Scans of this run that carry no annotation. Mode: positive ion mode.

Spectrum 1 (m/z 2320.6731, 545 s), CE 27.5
strong (>30%): 184.074 597.484 780.554
medium (5-30%): 198.090 199.500 347.934 351.084 478.332 501.081 502.330 598.491 621.492 721.481 749.047 898.514 974.686 1165.657 1857.636

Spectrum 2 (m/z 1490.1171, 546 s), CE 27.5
strong (>30%): 184.074
weak (<5%): 105.928 125.000 163.035 300.692 732.556

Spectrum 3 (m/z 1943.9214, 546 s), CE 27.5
strong (>30%): 184.074 597.487
medium (5-30%): 146.982 198.089 575.507 598.492 647.505 648.513 721.482 722.479 772.508 780.545 781.561 812.309 1120.725
weak (<5%): 144.181 168.026 185.513 291.332

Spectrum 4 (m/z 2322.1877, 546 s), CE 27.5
strong (>30%): 184.074 597.486 598.490 721.480 780.555
medium (5-30%): 185.076 198.089 465.237 560.511 575.503 576.510 622.077 647.504 722.487 730.585 745.483 781.548 830.575 1054.416 1624.765
weak (<5%): 228.589 271.101

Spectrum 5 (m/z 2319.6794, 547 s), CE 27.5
strong (>30%): 184.074 478.332
medium (5-30%): 173.960 178.240 198.089 314.208 314.674 342.049 502.329 507.687 599.350 1179.844 1892.019 2115.935

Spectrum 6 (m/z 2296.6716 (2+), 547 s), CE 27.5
strong (>30%): 597.487 721.480 780.554
medium (5-30%): 575.505 598.491 722.483 781.557 1538.121
weak (<5%): 524.312 576.508 599.497 758.568 759.578 772.588 773.587 782.571 1158.349 1539.117 1540.136 1704.350 2241.729 2816.969

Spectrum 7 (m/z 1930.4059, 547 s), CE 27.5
strong (>30%): 146.982 184.074 575.506 597.486 598.495 721.485 780.555
medium (5-30%): 194.564 198.089 202.797 252.515 430.692 606.879 621.491 622.490 623.499 745.479 781.561 1020.647

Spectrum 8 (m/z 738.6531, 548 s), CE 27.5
strong (>30%): 184.074
weak (<5%): 86.097 91.948 91.954 99.978 115.045 242.869 271.059 365.868 519.032

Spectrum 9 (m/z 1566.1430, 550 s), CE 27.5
strong (>30%): 184.074
weak (<5%): 125.000 198.090 758.573 808.587

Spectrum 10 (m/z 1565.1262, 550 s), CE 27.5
strong (>30%): 184.074
weak (<5%): 125.000 146.982 185.078 198.090 575.507 597.487 598.497 623.503 721.480 748.508 758.564 781.559 806.573

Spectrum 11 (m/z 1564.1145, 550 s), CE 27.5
strong (>30%): 184.074
medium (5-30%): 146.983 597.489 623.499 721.482
weak (<5%): 125.000 198.089 575.506 601.520 747.501 780.550 806.571 1382.172

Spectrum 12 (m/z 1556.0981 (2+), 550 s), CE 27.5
strong (>30%): 478.332 502.332 1177.317
medium (5-30%): 220.740 269.914 345.822 366.628 383.389 826.479 1176.306 1231.162 1255.893 1539.690 2894.561

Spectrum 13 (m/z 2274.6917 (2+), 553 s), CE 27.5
strong (>30%): 758.572
medium (5-30%): 759.577 1516.135 1517.140
weak (<5%): 340.552 428.501 730.581 772.589 773.602 976.141 2558.295 3184.356

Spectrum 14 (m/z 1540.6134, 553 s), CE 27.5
strong (>30%): 184.074
weak (<5%): 125.000 146.982 185.077 198.090 597.488 598.490 721.479 722.484 758.571 780.555 781.556 782.569

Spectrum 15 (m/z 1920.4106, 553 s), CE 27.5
strong (>30%): 184.074
medium (5-30%): 146.982 198.090 502.331 575.505 597.488 598.490 599.492 721.480 722.484 780.555 781.558
weak (<5%): 185.077 576.510 623.505 723.489 747.499 758.572 759.580 782.552 806.566 807.576

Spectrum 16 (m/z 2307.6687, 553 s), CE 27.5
strong (>30%): 184.074 198.090 478.331 502.332 575.507 597.489 778.045 780.556
medium (5-30%): 185.077 503.337 576.511 598.490 721.485 758.568 777.549 791.054 796.519 1156.843 1157.342 1169.347 1169.849 1804.787

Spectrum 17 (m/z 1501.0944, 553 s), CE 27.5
strong (>30%): 184.074
medium (5-30%): 185.077
weak (<5%): 114.693 125.001 183.081 192.600 266.191 267.828 450.843 1010.276 1094.401 1367.531

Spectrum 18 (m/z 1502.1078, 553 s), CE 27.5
strong (>30%): 184.074
medium (5-30%): 185.077 186.078 192.579 192.658 222.749 254.593 318.838 667.420 1312.437

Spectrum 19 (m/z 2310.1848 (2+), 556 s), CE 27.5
strong (>30%): 597.487 721.481 780.554 781.558
medium (5-30%): 575.506 598.491 623.503 722.484 747.496 806.569 807.570 1538.111 1539.124
weak (<5%): 465.241 576.511 599.500 601.518 624.509 748.499 772.589 782.558 1564.120

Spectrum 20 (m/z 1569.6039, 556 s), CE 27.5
strong (>30%): 184.074
medium (5-30%): 185.077
weak (<5%): 125.000 198.090 502.331 784.587 785.592

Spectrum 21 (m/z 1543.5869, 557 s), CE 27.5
strong (>30%): 184.074
medium (5-30%): 185.077
weak (<5%): 125.000 198.090

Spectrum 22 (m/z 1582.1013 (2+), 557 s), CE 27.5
strong (>30%): 502.331 504.344 1190.331 1582.114
medium (5-30%): 258.105 361.992 478.330 494.241 503.336 526.337 575.507 601.512 625.522 680.251 721.476 758.576 838.509 1168.999 1189.833 1190.826 1202.836 1203.338

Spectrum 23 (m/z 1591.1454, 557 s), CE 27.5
strong (>30%): 146.982 184.074 623.504
medium (5-30%): 198.089 597.487 601.520 602.525 624.507 747.496 748.500 806.566 807.581
weak (<5%): 125.000 185.077 465.241 502.334 598.497 625.516 655.212 806.695 1113.070 1347.933

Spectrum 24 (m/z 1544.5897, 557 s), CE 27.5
strong (>30%): 184.074
medium (5-30%): 185.078
weak (<5%): 125.000 186.078 198.090 759.574 785.593

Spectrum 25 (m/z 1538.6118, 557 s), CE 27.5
strong (>30%): 146.982 597.488 721.481 780.554
medium (5-30%): 184.074 198.090 575.506 598.491 722.486 781.562
weak (<5%): 188.010 239.237 263.239 441.238 465.237 575.415 576.512 721.350

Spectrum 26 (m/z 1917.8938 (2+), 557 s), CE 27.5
strong (>30%): 597.489 721.481 780.555
medium (5-30%): 575.507 598.489 722.484 781.558 782.561
weak (<5%): 266.334 280.084 330.850 507.701 519.891 576.511 772.584 852.820 1538.127 2403.115

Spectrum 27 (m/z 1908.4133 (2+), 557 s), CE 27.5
strong (>30%): 758.572
medium (5-30%): 575.516 597.485 598.491 701.597 711.054 721.486 758.699 759.578 772.586 780.561 781.560 784.587 1447.528 1516.138 1541.118 1555.981 1565.754 1763.454 2045.868 2503.701 2973.364

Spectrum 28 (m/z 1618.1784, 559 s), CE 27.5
strong (>30%): 184.074
medium (5-30%): 185.077
weak (<5%): 125.000 198.090 507.701

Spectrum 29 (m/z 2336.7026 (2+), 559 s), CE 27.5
strong (>30%): 597.488 623.503 721.480 747.496 780.554 781.556 806.570 807.573
medium (5-30%): 575.505 598.490 601.524 602.528 624.507 722.482 748.500 782.559 808.580 1564.137 1565.139
weak (<5%): 465.241 625.512 723.487

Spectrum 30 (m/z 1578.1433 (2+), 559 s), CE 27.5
strong (>30%): 597.487 623.503 624.506 747.496 748.499 780.555 806.570 807.572
medium (5-30%): 465.241 575.507 598.491 601.521 602.528 625.513 721.480 722.486 781.557 808.581
weak (<5%): 647.511 749.503 758.570 820.590

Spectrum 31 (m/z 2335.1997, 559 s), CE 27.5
strong (>30%): 184.074 198.089 597.487 623.502 721.482 747.497 780.554 806.568
medium (5-30%): 575.504 576.510 597.580 598.491 601.521 621.488 622.487 624.507 722.484 745.485 748.501 781.554 804.550 807.573

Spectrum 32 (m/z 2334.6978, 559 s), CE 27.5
strong (>30%): 184.074 597.487 623.502 721.483 747.498 780.553 806.572
medium (5-30%): 185.077 198.089 465.242 502.332 575.504 576.504 598.493 601.523 621.490 624.511 647.508 722.490 748.506 781.554 807.577

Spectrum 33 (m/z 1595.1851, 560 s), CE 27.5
strong (>30%): 184.074
medium (5-30%): 185.078
weak (<5%): 125.000 146.982 184.098 186.078 198.089 330.897 468.116 502.333 524.059 623.503 624.502 625.520 746.194 749.975 810.603

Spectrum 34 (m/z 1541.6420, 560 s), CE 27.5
strong (>30%): 184.074
weak (<5%): 125.000 198.089 758.568 784.584

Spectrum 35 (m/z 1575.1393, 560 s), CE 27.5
strong (>30%): 184.074
medium (5-30%): 146.982 185.077 623.504
weak (<5%): 125.000 136.826 156.738 164.153 170.345 198.089 258.993 291.490 304.558 723.115 1022.505 1388.388

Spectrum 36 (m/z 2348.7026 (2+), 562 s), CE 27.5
strong (>30%): 597.487 623.504 721.481 747.495 780.555 806.570 807.573
medium (5-30%): 575.509 598.491 601.521 621.489 624.507 722.486 748.498 781.559 798.609 804.554 1564.125 1565.112 1590.163
weak (<5%): 806.418 808.579

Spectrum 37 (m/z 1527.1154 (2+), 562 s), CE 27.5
strong (>30%): 236.012 275.338 591.642 721.480 758.567 759.575 760.582 780.551 785.595 786.598 920.091 1023.603 3015.891

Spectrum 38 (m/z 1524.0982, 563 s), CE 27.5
strong (>30%): 184.074
weak (<5%): 125.000 758.568 784.588

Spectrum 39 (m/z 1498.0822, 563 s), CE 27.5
strong (>30%): 184.074
medium (5-30%): 185.077
weak (<5%): 119.998 125.000 134.824 186.900 241.303 445.490 758.568 759.570

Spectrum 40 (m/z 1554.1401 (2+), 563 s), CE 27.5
strong (>30%): 502.332 597.487 598.488 623.504 624.509 721.478 747.496 758.574 780.552 781.556 784.587 806.571 807.576
medium (5-30%): 575.510 601.521 722.483 748.502 759.576 785.594 1544.154 1554.136 1798.667

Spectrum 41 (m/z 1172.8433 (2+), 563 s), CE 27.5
strong (>30%): 597.487 598.490 623.503 721.480 780.554 806.574
medium (5-30%): 465.240 575.508 576.510 601.522 624.506 721.600 722.484 747.494 748.500 780.689 781.559 807.577
weak (<5%): 198.090 597.580 1112.427

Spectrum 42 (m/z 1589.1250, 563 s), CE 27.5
strong (>30%): 146.982 184.074 597.490 621.484 623.503 747.499 806.572
medium (5-30%): 198.090 575.509 598.496 601.526 622.498 624.511 647.507 648.511 721.495 745.483 771.504 780.561 807.578 830.560 936.296

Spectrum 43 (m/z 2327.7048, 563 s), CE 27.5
strong (>30%): 184.074
medium (5-30%): 185.077 597.489 598.491 623.503 721.482 780.550 781.563 784.589
weak (<5%): 198.089 575.506 601.524 624.508 699.858 722.483 747.498 748.498 758.576 759.577 806.574 1100.262 1911.659

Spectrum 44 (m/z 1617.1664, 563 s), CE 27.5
strong (>30%): 184.074
medium (5-30%): 146.981 597.488 623.507 806.590
weak (<5%): 118.762 119.618 125.000 143.151 154.985 193.963 198.089 198.933 224.546 274.301 393.592 528.235 560.165 577.303 602.512 624.513

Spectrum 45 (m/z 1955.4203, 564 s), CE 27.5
strong (>30%): 146.982 184.074 597.489 621.488 623.506 721.480 747.499 780.557 806.569
medium (5-30%): 167.654 198.090 204.522 250.367 292.031 410.905 459.309 575.510 601.517 624.505 745.484 804.549 935.833

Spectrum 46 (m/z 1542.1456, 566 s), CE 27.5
strong (>30%): 184.074
weak (<5%): 125.000 198.089 758.571 784.590

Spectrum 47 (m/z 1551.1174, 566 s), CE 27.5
strong (>30%): 184.074
medium (5-30%): 185.077 597.488
weak (<5%): 125.000 146.982 623.508 721.487 780.557 784.591 785.596

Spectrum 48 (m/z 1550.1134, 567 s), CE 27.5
strong (>30%): 184.074
weak (<5%): 125.001 146.982 721.481 784.590

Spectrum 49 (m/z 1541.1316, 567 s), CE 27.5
strong (>30%): 184.074
weak (<5%): 125.000 146.982 185.077 198.090 597.481 598.483 721.477 722.476 758.564 781.554 782.557 783.564

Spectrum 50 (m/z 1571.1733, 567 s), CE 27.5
strong (>30%): 184.074
medium (5-30%): 185.077
weak (<5%): 125.000 146.982 186.078 198.089 597.488 598.496 601.520 621.490 623.507 780.552 785.587 786.593 806.568 1031.420 1328.513 1535.900

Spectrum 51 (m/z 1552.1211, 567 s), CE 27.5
strong (>30%): 184.074
medium (5-30%): 146.982 185.077 575.509 597.487 598.489 623.504 721.477 722.490 780.553
weak (<5%): 125.000 186.078 198.089 400.599 576.505 601.526 624.505 747.500 781.553 784.583 806.571 1025.478

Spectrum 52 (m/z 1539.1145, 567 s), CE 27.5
strong (>30%): 146.982 184.074 597.487 598.490
medium (5-30%): 185.077 198.090 575.505 576.505 721.478 722.484 780.558 781.554
weak (<5%): 188.010 232.329 331.497 402.222 465.240 496.407 744.513 1003.920 1146.015

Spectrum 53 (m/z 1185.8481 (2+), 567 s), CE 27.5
strong (>30%): 597.487 623.502 721.481 747.496 780.555 806.570
medium (5-30%): 465.240 575.505 598.488 601.522 602.524 623.605 624.505 722.483 748.500 781.552 807.572
weak (<5%): 198.089 621.487 622.487 647.505 1291.194

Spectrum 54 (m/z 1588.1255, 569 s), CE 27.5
strong (>30%): 146.982 184.074 597.487 623.501 647.502
medium (5-30%): 165.757 198.089 286.449 474.698 575.515 593.524 601.522 621.488 624.513 649.515 721.481 747.501 771.492 780.558 804.566 806.573 830.574

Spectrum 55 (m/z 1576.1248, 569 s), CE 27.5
strong (>30%): 184.074
medium (5-30%): 146.982 185.077 592.533 597.488 623.505 635.506 647.506 721.483 780.555 806.572
weak (<5%): 198.089 232.818 304.317 575.502 624.504 648.512 716.523 747.497 776.601 801.548 810.601

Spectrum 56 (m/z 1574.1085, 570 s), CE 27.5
strong (>30%): 184.074
medium (5-30%): 146.982 592.532 597.488 623.501 624.509 647.500 747.504
weak (<5%): 125.000 185.077 198.089 570.551 593.533 601.523 716.525 717.523 721.487 775.603 776.595 806.565 822.545 1419.528

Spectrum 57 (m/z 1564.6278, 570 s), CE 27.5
strong (>30%): 184.074
medium (5-30%): 146.982 185.078 597.487 623.502 721.477 747.496 780.552 806.568
weak (<5%): 125.000 186.078 198.090 575.505 592.535 598.495 601.527 622.491 624.509 716.522 754.628 781.569 807.591

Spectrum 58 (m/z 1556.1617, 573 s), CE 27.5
strong (>30%): 184.074
medium (5-30%): 146.982 185.077 198.089 592.533 647.504 648.506 716.525 771.494 775.595
weak (<5%): 239.512 270.508 415.663 475.378 500.987 518.042 970.186 1106.397

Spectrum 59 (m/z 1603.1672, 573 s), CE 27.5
strong (>30%): 184.074 575.507
medium (5-30%): 146.982 185.077 623.509 647.505
weak (<5%): 111.721 125.000 127.450 129.387 148.732 162.480 198.374 225.087 229.058 250.147 282.698 311.265 326.458 357.555 834.905 1379.208

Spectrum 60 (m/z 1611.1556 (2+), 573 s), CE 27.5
strong (>30%): 647.503 771.500 775.603 830.565
medium (5-30%): 236.926 243.623 294.278 324.342 373.303 550.251 587.434 592.535 598.543 625.528 648.503 716.527 761.151 1509.646

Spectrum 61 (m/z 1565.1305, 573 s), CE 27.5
strong (>30%): 184.074
medium (5-30%): 185.077
weak (<5%): 125.000 186.078 198.089

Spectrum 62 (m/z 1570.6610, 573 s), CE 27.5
strong (>30%): 184.074
medium (5-30%): 185.077
weak (<5%): 125.000 146.982 186.078 198.090 417.940 532.454 592.529 647.509 762.480

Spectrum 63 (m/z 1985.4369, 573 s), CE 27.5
strong (>30%): 184.074
medium (5-30%): 146.982 148.319 195.665 210.826 228.595 229.207 294.537 403.272 452.806

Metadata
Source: Mus musculus
Acquired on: Thermo Q Exactive Orbitrap
Study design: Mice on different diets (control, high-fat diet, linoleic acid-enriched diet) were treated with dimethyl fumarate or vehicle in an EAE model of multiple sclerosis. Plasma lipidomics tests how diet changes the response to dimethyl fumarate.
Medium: high-fat diet
Treatment: dimethyl fumarate
Material: blood plasma
Sample: diet: HFD; sample source: Plasma
Data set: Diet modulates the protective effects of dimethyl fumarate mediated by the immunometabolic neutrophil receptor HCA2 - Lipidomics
